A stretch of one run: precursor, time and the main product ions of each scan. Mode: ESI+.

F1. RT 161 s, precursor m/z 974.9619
+++ over 50%: [637.3055; 659.2925; 974.9571]
++ 10 to 50%: [581.2405; 654.3312]
+ up to 10%: [525.1760; 638.2927; 639.3190; 640.3223; 657.3415; 966.4591]

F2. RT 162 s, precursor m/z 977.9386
+++ over 50%: [659.2849; 660.2912; 977.9416]
+ up to 10%: [659.7791; 974.8466]

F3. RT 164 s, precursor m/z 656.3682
+++ over 50%: [639.3108]
++ 10 to 50%: [583.2505]
+ up to 10%: [526.1740; 527.1879; 582.2450; 638.3103]

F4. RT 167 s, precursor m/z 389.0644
+++ over 50%: [195.0356]
++ 10 to 50%: [116.9683; 371.0543]
+ up to 10%: [134.9783; 152.9890; 389.0655]

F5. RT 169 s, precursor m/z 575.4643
+++ over 50%: [557.4562; 575.4612]
++ 10 to 50%: [433.1517; 539.4526]
+ up to 10%: [193.1965; 277.2164; 279.2328; 305.2458; 307.2874; 403.3452; 403.3593; 461.3583]

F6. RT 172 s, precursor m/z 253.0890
+++ over 50%: [116.9681; 195.0362]
++ 10 to 50%: [59.0640; 253.0910]
+ up to 10%: [88.9366; 114.9523; 134.9797; 152.9872; 169.1069]

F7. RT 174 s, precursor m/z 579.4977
+++ over 50%: [579.4944]
++ 10 to 50%: [543.4746; 561.4827]
+ up to 10%: [139.1133; 171.1014; 538.3253]

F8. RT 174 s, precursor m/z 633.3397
+++ over 50%: [556.1389]
++ 10 to 50%: [59.0643]

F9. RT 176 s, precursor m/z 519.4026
+++ over 50%: [519.4083]
++ 10 to 50%: [239.1669]
+ up to 10%: [239.1838; 325.2698]

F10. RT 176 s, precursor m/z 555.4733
+++ over 50%: [372.1047]
++ 10 to 50%: [59.0628; 223.0646; 224.0673; 281.0568; 298.0903; 356.0719; 371.0965; 371.1078; 538.1510]
+ up to 10%: [355.0761]

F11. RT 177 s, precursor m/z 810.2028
+++ over 50%: [616.1780; 810.2068]
+ up to 10%: [572.1891]

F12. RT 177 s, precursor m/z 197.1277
+++ over 50%: [116.9674; 155.0890; 197.1268]
++ 10 to 50%: [113.0302; 114.9500; 117.9714; 136.9902; 155.9955]
+ up to 10%: [84.0491; 88.9377; 113.9488; 134.9769]

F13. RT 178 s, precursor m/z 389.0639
+++ over 50%: [195.0358]
++ 10 to 50%: [116.9682; 371.0545]
+ up to 10%: [134.9787; 152.9890; 389.0659]

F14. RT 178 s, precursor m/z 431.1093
+++ over 50%: [195.0360; 237.0828]
++ 10 to 50%: [116.9669; 431.1112]
+ up to 10%: [134.9754; 237.1135; 348.9650]

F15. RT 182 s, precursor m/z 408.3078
+++ over 50%: [214.1526; 221.1725; 250.1772; 408.3041]
++ 10 to 50%: [116.9690; 149.0252; 195.0351; 266.1677; 325.0230; 406.2878]
+ up to 10%: [222.1818; 236.1739; 250.2004; 250.2115]

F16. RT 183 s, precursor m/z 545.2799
+++ over 50%: [435.1685]
++ 10 to 50%: [183.0428; 229.0012; 379.1089; 545.2858]
+ up to 10%: [165.0285]

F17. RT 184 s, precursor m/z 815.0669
+++ over 50%: [603.0256; 621.0383]
++ 10 to 50%: [427.0147; 797.0565; 815.0640]
+ up to 10%: [411.0385; 425.6645; 427.0396; 445.0238]

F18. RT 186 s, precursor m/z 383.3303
+++ over 50%: [383.3300]
++ 10 to 50%: [383.2430; 383.2899]

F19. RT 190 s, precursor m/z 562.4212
+++ over 50%: [217.0171; 562.4208]
++ 10 to 50%: [218.0204]
+ up to 10%: [104.1079; 104.1215; 184.0779; 368.2845; 502.2923; 521.2427]

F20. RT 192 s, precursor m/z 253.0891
+++ over 50%: [116.9681; 195.0360]
++ 10 to 50%: [59.0642]
+ up to 10%: [88.9375; 114.9521; 134.9787; 152.9884; 253.0889]

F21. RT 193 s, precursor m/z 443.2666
+++ over 50%: [309.2099; 443.2672]
++ 10 to 50%: [323.2253; 327.2196; 383.2478]
+ up to 10%: [341.2442; 383.2677; 383.2850]

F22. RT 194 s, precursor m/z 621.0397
+++ over 50%: [427.0108; 603.0353; 621.0366]
++ 10 to 50%: [232.9815; 324.9016]
+ up to 10%: [146.8788; 337.2127; 340.9050; 445.0261]

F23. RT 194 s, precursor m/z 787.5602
+++ over 50%: [443.2666; 787.5645]
++ 10 to 50%: [309.2096; 401.2621; 653.5054; 727.5364]
+ up to 10%: [184.0754; 327.2211; 383.2450; 635.4841; 635.5052; 667.5128; 705.4656; 711.4834]

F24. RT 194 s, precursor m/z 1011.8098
+++ over 50%: [667.5187; 1011.8101]
+ up to 10%: [309.2124; 635.4959; 653.4957; 727.5357]

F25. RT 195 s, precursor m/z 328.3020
+++ over 50%: [85.1008; 272.2678]
++ 10 to 50%: [57.0369; 62.0654; 84.0856; 254.2702; 310.3090; 311.2813]

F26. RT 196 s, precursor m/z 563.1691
+++ over 50%: [563.1725]
++ 10 to 50%: [117.0104; 369.0387; 533.1589]
+ up to 10%: [75.0009; 371.0620]

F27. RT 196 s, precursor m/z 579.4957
+++ over 50%: [519.2573; 579.4917]
++ 10 to 50%: [219.1763; 518.2507; 561.4771]
+ up to 10%: [189.1884; 407.3806; 561.4995]

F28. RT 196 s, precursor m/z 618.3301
+++ over 50%: [618.3392]
++ 10 to 50%: [517.2468]

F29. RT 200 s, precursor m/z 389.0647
+++ over 50%: [195.0359]
++ 10 to 50%: [116.9684; 371.0542]
+ up to 10%: [134.9787; 152.9897; 389.0629]

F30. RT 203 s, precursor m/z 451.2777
+++ over 50%: [350.2469; 390.9763; 451.2757]
++ 10 to 50%: [59.0643; 195.0357; 410.2753]
+ up to 10%: [59.0744; 116.9690; 257.0510; 262.8504; 275.0327; 346.8964; 408.9763; 433.3809]

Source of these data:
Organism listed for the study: Homo sapiens/Rattus norvegicus
This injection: method: QTOF positive mode
Data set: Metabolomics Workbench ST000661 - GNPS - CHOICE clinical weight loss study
